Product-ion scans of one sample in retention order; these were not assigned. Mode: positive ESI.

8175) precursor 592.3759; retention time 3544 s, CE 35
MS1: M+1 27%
176.9951:14 248.1192:10 305.2386:12 310.3370:26 329.2792:21 345.3009:3 398.4653:7 438.3353:3 574.4346:100

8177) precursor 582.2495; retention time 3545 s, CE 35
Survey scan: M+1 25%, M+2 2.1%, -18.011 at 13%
176.9871:9 274.1929:9 275.2493:11 288.1478:10 299.2466:7 306.1599:51 308.2087:4 309.2734:8 324.1725:61 384.1444:3 404.3797:5 435.3495:46 453.1884:44 489.2351:6 507.2915:14 508.2114:5 538.3480:6 563.4994:19 564.3270:100 565.1593:4

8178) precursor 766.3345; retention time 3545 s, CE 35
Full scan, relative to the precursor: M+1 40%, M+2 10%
276.1289:6 327.2515:5 328.1899:5 345.2208:16 346.2131:10 362.2252:4 379.2366:5 380.2619:3 404.3087:3 405.4101:4 456.3884:4 473.3878:7 474.3229:19 475.3126:16 491.3227:4 492.4296:7 585.4847:3 601.4113:13 602.3846:57 603.4145:23 619.5320:19 620.4026:70 621.3798:21 637.4692:6 638.3088:18 639.3915:5 705.4214:10 706.5186:3 731.3798:4 732.4584:3 749.3701:100 750.3832:35

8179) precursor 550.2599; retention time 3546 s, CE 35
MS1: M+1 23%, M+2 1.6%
372.3007:100

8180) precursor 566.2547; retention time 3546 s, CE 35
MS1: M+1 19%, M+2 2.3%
179.0381:7 271.1631:29 272.0670:9 274.2034:8 308.0989:4 387.7775:4 388.4485:12 419.3394:100 433.1282:12 434.1220:8 436.4160:13 437.3292:23 473.3618:4 490.2468:4 491.3782:11 547.4824:12 548.3247:47 556.6320:4

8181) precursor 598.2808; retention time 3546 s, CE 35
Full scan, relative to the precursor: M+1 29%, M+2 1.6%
241.2086:4 273.1143:5 274.1422:7 291.2708:3 323.2781:3 348.2439:6 349.2700:4 366.2774:3 367.3360:3 402.2463:3 419.2612:12 420.3589:9 451.3386:63 452.3080:48 469.2789:20 470.2999:12 505.3063:10 506.3981:7 523.3589:6 524.3273:5 548.3339:10 549.3341:11 562.3365:6 563.4499:6 566.3771:4 567.3520:4 580.2895:95 581.2491:100

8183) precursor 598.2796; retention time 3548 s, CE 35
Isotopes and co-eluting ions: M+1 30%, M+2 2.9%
273.2159:4 274.1022:4 323.2311:3 348.3016:5 419.3356:13 451.3275:66 469.3670:13 505.3380:9 523.4747:5 548.2420:12 562.3517:6 566.3463:5 580.2208:100

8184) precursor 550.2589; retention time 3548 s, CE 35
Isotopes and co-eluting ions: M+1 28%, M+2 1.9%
372.3226:100

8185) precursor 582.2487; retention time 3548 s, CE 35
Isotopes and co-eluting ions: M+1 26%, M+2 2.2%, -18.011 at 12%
177.0388:11 257.1059:5 274.1426:5 275.2700:12 288.1921:9 291.2967:5 299.2111:6 306.0468:59 308.1614:3 324.0614:43 417.3215:6 435.3176:48 453.3678:35 489.3040:6 507.3380:15 538.3334:12 546.2037:3 549.3401:5 563.4714:19 564.2889:100

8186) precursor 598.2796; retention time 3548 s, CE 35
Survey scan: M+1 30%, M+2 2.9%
273.3044:4 274.1239:6 349.2838:3 366.2260:3 419.2842:7 420.2834:10 451.3137:41 452.2805:46 469.2061:11 470.2189:11 505.3671:5 506.3625:8 524.3968:5 548.2465:4 549.3422:12 563.3394:6 567.3273:3 580.2466:50 581.2472:100

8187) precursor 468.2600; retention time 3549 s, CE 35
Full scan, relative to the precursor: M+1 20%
217.2128:12 262.2684:3 290.2699:20 300.3264:25 318.2501:28 367.1296:20 450.2831:100

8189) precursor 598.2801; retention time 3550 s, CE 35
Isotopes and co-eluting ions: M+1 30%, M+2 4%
241.2288:3 273.2610:4 274.1768:4 291.2306:3 348.2360:5 402.3683:4 419.3530:14 451.3577:68 469.3732:13 505.3621:11 523.3435:5 548.3123:11 562.4713:6 566.1545:4 580.2437:100

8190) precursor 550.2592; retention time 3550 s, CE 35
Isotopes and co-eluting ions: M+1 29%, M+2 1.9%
372.3190:100

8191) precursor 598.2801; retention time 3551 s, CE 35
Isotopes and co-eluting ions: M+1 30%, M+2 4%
274.2203:6 291.1962:3 348.3356:5 403.2242:3 419.3018:7 420.3798:10 451.3363:48 452.4037:52 469.2203:15 470.3219:12 505.3289:5 506.3305:9 524.4294:5 548.2645:8 549.4028:12 563.4711:5 566.1837:4 580.2247:59 581.3204:100

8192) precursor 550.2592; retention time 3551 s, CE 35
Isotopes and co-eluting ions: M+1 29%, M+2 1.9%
372.3104:100 373.2902:23

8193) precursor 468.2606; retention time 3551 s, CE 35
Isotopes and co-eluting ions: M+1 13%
217.1388:6 272.2239:3 290.1821:20 300.3042:20 318.2782:23 367.1515:18 450.2950:100

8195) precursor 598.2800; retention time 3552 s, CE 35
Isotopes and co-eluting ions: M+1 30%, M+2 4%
273.2745:5 274.1490:4 348.2480:5 402.4332:4 419.3178:13 451.3169:67 469.2321:15 505.3713:10 523.3217:5 548.3295:13 562.3700:6 566.2877:4 580.2232:100

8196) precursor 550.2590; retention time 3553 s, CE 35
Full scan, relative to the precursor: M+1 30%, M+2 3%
372.3152:100 373.2822:22

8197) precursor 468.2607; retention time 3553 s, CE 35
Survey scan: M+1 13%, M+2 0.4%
207.1652:3 217.1726:5 290.1887:16 300.2675:21 318.2650:23 328.1388:4 367.2157:20 450.3440:100

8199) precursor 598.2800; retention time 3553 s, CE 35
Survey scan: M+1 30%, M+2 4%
274.2581:4 275.1963:3 293.2470:3 402.2300:3 420.3306:4 421.3539:11 435.3305:5 451.3875:9 452.4475:27 453.2746:41 469.3579:3 470.3264:8 471.2566:12 506.3038:4 507.3455:7 525.3215:5 549.3698:4 550.3581:9 563.5787:3 564.4352:6 568.2416:3 580.4296:4 581.4112:52 582.2957:100

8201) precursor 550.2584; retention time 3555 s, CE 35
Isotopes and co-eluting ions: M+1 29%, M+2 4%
372.3147:100 373.2881:22

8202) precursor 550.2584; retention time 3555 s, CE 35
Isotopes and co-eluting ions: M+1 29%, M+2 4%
372.3391:48 373.2960:100 374.3232:15

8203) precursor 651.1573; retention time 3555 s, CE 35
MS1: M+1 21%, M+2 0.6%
271.0754:100 433.1513:6 475.0609:4 519.1175:75 521.2283:7 565.1373:6 633.2980:4

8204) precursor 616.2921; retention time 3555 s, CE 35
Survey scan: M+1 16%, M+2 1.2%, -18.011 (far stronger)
291.3440:6 437.3337:11 455.2361:10 469.3749:12 486.4205:4 487.2973:14 541.4118:4 584.2479:85 598.2154:100

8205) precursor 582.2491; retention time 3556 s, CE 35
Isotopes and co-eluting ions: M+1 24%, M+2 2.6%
177.0748:3 257.1649:3 274.0798:11 275.2483:5 299.2493:5 306.0625:17 324.0197:18 350.2181:4 417.3024:5 435.2404:100 436.3424:24 453.1607:36 454.2471:7 507.3139:12 508.3098:4 538.3271:15 539.4454:6 546.3599:3 564.3043:50 565.3017:15

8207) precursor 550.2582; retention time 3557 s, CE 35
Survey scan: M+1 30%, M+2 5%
372.3867:49 373.3104:100 374.2760:16

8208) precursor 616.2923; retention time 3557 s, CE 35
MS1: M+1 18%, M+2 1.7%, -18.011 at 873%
277.2306:4 291.2725:8 437.3409:14 455.1759:10 469.2396:13 487.3114:14 584.2659:92 598.2383:100 599.2803:3

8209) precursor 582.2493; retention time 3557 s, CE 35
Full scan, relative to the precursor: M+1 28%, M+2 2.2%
274.1798:9 275.1778:4 306.1354:13 308.2206:3 324.1964:12 350.1893:4 417.3228:5 435.2881:100 436.2682:23 453.1820:35 454.3113:6 507.2776:13 508.3073:4 538.3550:16 539.3660:4 546.3714:3 564.2699:41 565.3798:11

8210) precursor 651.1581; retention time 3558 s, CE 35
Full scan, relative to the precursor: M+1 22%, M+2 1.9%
271.0707:100 403.3220:3 433.2276:6 475.2440:5 519.2000:70 520.3824:4 521.2504:13 565.1473:5 632.2936:3 633.2357:5

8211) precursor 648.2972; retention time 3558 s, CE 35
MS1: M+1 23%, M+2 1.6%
317.2124:6 373.2359:6 444.2589:6 501.3279:11 519.2408:100 548.3462:4 573.2984:22 630.4816:8

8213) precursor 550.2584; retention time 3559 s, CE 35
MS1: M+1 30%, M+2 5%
372.4126:55 373.2899:100 374.2781:16

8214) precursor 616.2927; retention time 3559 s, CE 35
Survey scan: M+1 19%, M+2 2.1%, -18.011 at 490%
277.3386:4 291.3264:13 437.2530:16 455.1866:13 469.3176:14 487.2283:17 566.3445:3 584.3502:100 597.3548:11 598.3421:92

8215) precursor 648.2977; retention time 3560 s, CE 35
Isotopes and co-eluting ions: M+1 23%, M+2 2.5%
263.1244:3 275.1331:3 317.1451:6 373.2445:5 444.1938:5 501.3878:9 519.2462:100 573.4012:20 630.4189:10

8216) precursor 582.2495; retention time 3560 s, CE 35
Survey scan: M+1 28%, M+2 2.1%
274.1260:9 275.1927:3 306.1450:7 324.1410:9 350.2303:3 417.3292:5 435.2683:100 436.2961:21 453.1711:32 454.2436:6 507.2300:12 508.3101:3 538.3426:17 539.3842:5 564.2985:34 565.3492:10

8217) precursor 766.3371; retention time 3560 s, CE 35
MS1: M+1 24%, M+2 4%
276.1281:9 327.2169:7 344.1975:4 345.2580:14 362.2054:3 379.1111:5 404.3735:4 455.4290:4 473.2379:21 474.3343:22 491.3173:7 584.2473:6 601.2950:59 602.3115:8 618.8504:8 619.4567:70 637.3161:29 704.4009:11 730.5707:4 747.7526:17 748.3891:100

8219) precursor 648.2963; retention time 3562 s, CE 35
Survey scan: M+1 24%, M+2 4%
317.1672:5 373.1724:7 444.1706:6 501.3801:10 519.3383:100 573.4093:23 630.4030:13

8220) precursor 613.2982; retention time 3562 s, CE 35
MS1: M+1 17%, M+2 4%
581.4481:3 595.3217:100 596.3846:8

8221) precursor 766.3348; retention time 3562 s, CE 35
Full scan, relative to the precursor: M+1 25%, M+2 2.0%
327.1445:7 345.2639:16 362.3080:5 379.2083:10 404.2675:6 455.3494:4 473.2891:17 474.3442:11 491.2600:10 508.3671:5 584.4318:5 601.3841:64 602.4036:9 619.4069:80 637.3074:24 704.4847:11 730.4301:7 748.3195:100

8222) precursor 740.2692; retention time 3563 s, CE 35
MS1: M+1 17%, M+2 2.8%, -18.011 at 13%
415.3438:12 433.1748:38 490.2637:5 508.3368:6 564.7427:3 565.3853:26 566.5591:5 570.1885:5 575.2271:7 592.6773:15 593.3503:84 611.2545:70 647.2349:7 665.3068:26 704.3664:17 721.7418:30 722.4106:100

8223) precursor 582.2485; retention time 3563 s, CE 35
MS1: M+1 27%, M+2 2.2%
215.1012:8 274.1379:5 275.1231:4 276.3234:4 277.2263:28 308.2050:4 309.2212:4 324.1741:4 435.3362:12 436.2864:52 437.2589:100 453.4957:4 454.2877:19 455.2339:28 508.2959:8 509.3904:22 521.3932:5 539.3441:15 540.4826:4 565.3504:26 566.2785:33

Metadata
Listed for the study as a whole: Petroselinum crispum, blank sample
MS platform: LTQ-FT (Thermo Fisher Scientific)
Sample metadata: cultivar: Paramount; tissue: root; treatment: cultivation shelf grown; organism: Petroselinum crispum
Study: LC-MS analysis of parsley
